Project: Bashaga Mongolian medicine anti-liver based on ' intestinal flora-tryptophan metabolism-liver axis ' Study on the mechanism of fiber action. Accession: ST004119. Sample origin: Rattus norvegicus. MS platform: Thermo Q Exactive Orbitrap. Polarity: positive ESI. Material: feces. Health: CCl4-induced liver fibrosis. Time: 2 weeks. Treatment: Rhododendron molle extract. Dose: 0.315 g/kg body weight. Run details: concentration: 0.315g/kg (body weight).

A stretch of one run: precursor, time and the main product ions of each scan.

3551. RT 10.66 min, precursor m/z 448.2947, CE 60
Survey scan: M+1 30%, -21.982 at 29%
70.9616;0.026 | 172.0492;0.040 | 291.1741;0.030 | 299.2344;1.000 | 313.0054;0.031 | 357.9526;0.029 | 363.2281;0.035 | 374.0885;0.032 | 395.4717;0.030 | 448.2951;0.596

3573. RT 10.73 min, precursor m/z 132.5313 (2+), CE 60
59.9310;0.070 | 79.9972;0.031 | 88.0048;0.139 | 88.5033;0.036 | 88.5067;0.048 | 89.0025;1.000 | 89.5037;0.075 | 90.0011;0.063 | 97.0100;0.111 | 97.5121;0.074 | 98.0077;0.857 | 98.5084;0.047 | 99.0063;0.061 | 99.5125;0.032 | 100.0150;0.030 | 100.5104;0.325 | 101.0119;0.027 | 101.5089;0.025 | 107.0129;0.079 | 109.5156;0.101 | 112.0180;0.029 | 115.9643;0.126 | 116.9720;0.033 | 117.9598;0.713 | 118.9677;0.228 | 119.9574;0.044 | 135.9701;0.190 | 140.9755;0.044

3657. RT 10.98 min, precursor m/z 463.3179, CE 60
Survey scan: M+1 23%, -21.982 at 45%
55.0552;0.109 | 57.0708;0.084 | 67.0550;0.104 | 79.0552;0.060 | 81.0704;0.056 | 91.0549;0.095 | 101.1315;0.045 | 146.1154;0.046 | 200.2366;0.066 | 221.2038;0.046 | 395.2237;0.054 | 400.0703;0.053 | 459.3219;0.045 | 463.3192;1.000

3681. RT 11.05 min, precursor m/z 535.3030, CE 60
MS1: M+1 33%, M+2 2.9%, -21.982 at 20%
55.0723;0.064 | 67.0550;0.065 | 79.0550;0.109 | 89.0604;0.077 | 179.0333;0.072 | 283.0848;0.074 | 425.2276;0.078 | 535.2999;1.000

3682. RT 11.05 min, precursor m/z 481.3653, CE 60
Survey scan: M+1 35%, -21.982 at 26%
84.0816;0.029 | 94.8834;0.019 | 163.8444;0.020 | 191.1046;0.039 | 288.3070;0.020 | 313.2493;0.021 | 323.7844;0.022 | 329.2443;0.193 | 463.3523;0.040 | 481.3664;1.000

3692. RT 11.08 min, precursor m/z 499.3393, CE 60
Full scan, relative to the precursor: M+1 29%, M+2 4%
71.0863;0.041 | 87.0447;0.031 | 89.0602;0.054 | 129.8770;0.025 | 347.6745;0.024 | 481.3247;0.035 | 499.3349;1.000

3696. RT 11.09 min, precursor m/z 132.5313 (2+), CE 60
59.9310;0.090 | 79.9973;0.028 | 88.0048;0.157 | 88.5065;0.067 | 89.0025;1.000 | 89.5031;0.074 | 90.0011;0.073 | 91.0548;0.028 | 97.0100;0.129 | 97.5120;0.067 | 98.0077;0.892 | 98.5082;0.069 | 99.0064;0.081 | 99.5128;0.035 | 100.0147;0.048 | 100.5104;0.362 | 105.0703;0.031 | 107.0129;0.090 | 109.5157;0.110 | 112.0182;0.049 | 115.9644;0.145 | 116.9723;0.033 | 117.9598;0.745 | 118.9677;0.259 | 119.9574;0.050 | 135.9702;0.222 | 140.9755;0.055 | 158.9862;0.032

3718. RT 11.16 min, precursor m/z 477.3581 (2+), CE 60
67.0548;0.034 | 69.0707;0.042 | 71.0864;0.217 | 72.0894;0.020 | 73.0291;0.355 | 73.0656;0.042 | 80.0550;0.069 | 81.0704;0.025 | 83.0862;0.020 | 85.1018;0.133 | 87.0446;0.121 | 89.0603;1.000 | 92.3065;0.062 | 102.0679;0.044 | 106.8356;0.022 | 124.0810;0.030 | 133.0860;0.428 | 155.0997;0.024 | 177.1121;0.133 | 247.8784;0.024 | 816.2168;0.023

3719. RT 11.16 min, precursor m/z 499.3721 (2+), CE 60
71.0862;0.170 | 73.0291;0.264 | 85.1017;0.073 | 87.0446;0.221 | 89.0602;1.000 | 92.3044;0.212 | 105.0047;0.035 | 115.3881;0.039 | 133.0858;0.322 | 170.1211;0.039 | 177.1122;0.087 | 292.8323;0.037 | 342.9057;0.042 | 870.0420;0.050

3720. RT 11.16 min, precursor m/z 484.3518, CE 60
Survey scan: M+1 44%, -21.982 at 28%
59.0499;0.172 | 83.9158;0.028 | 87.0447;0.215 | 115.0369;0.049 | 187.0343;0.034 | 321.2761;0.798 | 365.0730;0.036 | 484.3530;1.000

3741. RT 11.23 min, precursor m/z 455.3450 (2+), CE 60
66.3148;0.030 | 67.0549;0.063 | 69.0705;0.034 | 70.5839;0.029 | 71.0863;0.213 | 73.0291;0.358 | 73.4018;0.029 | 79.0547;0.055 | 80.0553;0.040 | 81.0705;0.071 | 81.7705;0.029 | 83.9101;0.029 | 85.1019;0.059 | 87.0445;0.145 | 89.0602;1.000 | 90.4709;0.037 | 93.0702;0.054 | 95.0497;0.045 | 95.0861;0.060 | 102.0681;0.035 | 105.0702;0.038 | 112.5287;0.034 | 116.9641;0.031 | 119.0855;0.054 | 124.0811;0.043 | 133.0859;0.430 | 150.4210;0.030 | 177.1124;0.142

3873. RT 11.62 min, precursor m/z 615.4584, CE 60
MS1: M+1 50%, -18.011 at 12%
59.0499;0.069 | 91.0552;0.063 | 321.3934;0.054 | 597.4433;0.263 | 615.4578;1.000

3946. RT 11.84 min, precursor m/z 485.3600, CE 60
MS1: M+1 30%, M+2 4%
53.9290;0.034 | 59.0500;0.020 | 154.1428;0.031 | 212.2152;0.029 | 258.8550;0.023 | 274.8540;0.027 | 274.9121;0.025 | 284.7729;0.026 | 368.6765;0.031 | 485.3593;1.000

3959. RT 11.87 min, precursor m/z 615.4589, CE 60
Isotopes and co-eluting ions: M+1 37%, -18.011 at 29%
63.9999;0.033 | 95.8873;0.032 | 147.9727;0.030 | 181.2046;0.032 | 220.2336;0.033 | 337.2325;0.244 | 545.0662;0.039 | 586.5510;0.036 | 597.4505;0.120 | 615.4581;1.000

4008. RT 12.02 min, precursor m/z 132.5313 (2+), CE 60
59.9311;0.096 | 73.0291;0.069 | 79.9973;0.032 | 88.0048;0.126 | 88.5064;0.064 | 89.0025;1.000 | 89.5038;0.068 | 90.0010;0.071 | 91.0547;0.041 | 97.0100;0.129 | 97.5123;0.061 | 98.0077;0.940 | 98.5091;0.064 | 99.0061;0.068 | 99.5128;0.050 | 100.0145;0.040 | 100.5104;0.389 | 105.0702;0.031 | 107.0127;0.090 | 109.5156;0.111 | 112.0182;0.058 | 115.9643;0.133 | 116.9733;0.043 | 117.9597;0.646 | 118.9677;0.234 | 119.9572;0.051 | 135.9702;0.237 | 140.9755;0.055

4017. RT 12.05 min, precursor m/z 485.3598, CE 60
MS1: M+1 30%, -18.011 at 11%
59.0499;0.099 | 79.0549;0.056 | 80.0627;0.040 | 87.0446;0.049 | 89.0602;0.046 | 97.0650;0.039 | 130.0648;0.045 | 219.1132;0.087 | 485.3585;1.000

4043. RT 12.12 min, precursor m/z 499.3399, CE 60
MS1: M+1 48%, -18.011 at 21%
50.9723;0.073 | 56.0586;0.091 | 59.0499;0.152 | 87.0447;0.129 | 128.0923;0.094 | 157.9266;0.090 | 324.0973;0.097 | 326.0879;0.102 | 330.4094;0.096 | 481.3290;1.000

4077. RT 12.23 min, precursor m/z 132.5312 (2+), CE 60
59.9311;0.063 | 73.0291;0.034 | 79.9969;0.035 | 88.0048;0.143 | 88.5064;0.058 | 89.0025;1.000 | 89.5041;0.056 | 90.0012;0.076 | 97.0100;0.137 | 97.5121;0.064 | 98.0077;0.901 | 98.5084;0.056 | 99.0061;0.067 | 99.5126;0.044 | 100.0151;0.043 | 100.5104;0.399 | 101.0119;0.035 | 107.0129;0.066 | 109.5156;0.126 | 112.0182;0.051 | 115.9643;0.129 | 116.9722;0.030 | 117.9598;0.680 | 118.9677;0.204 | 119.9576;0.043 | 135.9702;0.225 | 140.9757;0.048 | 158.9857;0.028

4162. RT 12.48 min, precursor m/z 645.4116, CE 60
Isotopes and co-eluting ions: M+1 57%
59.0499;0.076 | 60.0797;0.083 | 87.0447;0.121 | 89.0601;0.192 | 165.9214;0.111 | 257.0797;0.084 | 298.0544;0.094 | 327.2296;0.162 | 355.3642;0.084 | 377.7442;0.104 | 645.4069;1.000

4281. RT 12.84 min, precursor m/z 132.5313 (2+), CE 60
57.9356;0.027 | 59.9311;0.070 | 73.0290;0.037 | 79.9971;0.047 | 88.0048;0.145 | 88.5074;0.062 | 89.0025;1.000 | 89.5038;0.059 | 90.0012;0.068 | 97.0100;0.133 | 97.5122;0.058 | 98.0077;0.927 | 98.5088;0.063 | 99.0060;0.049 | 99.5128;0.047 | 100.5104;0.405 | 101.0112;0.030 | 107.0128;0.086 | 109.5156;0.105 | 112.0181;0.035 | 115.9643;0.117 | 116.9734;0.045 | 117.9598;0.777 | 118.9604;0.035 | 118.9678;0.227 | 119.9573;0.052 | 135.9700;0.229 | 140.9753;0.038
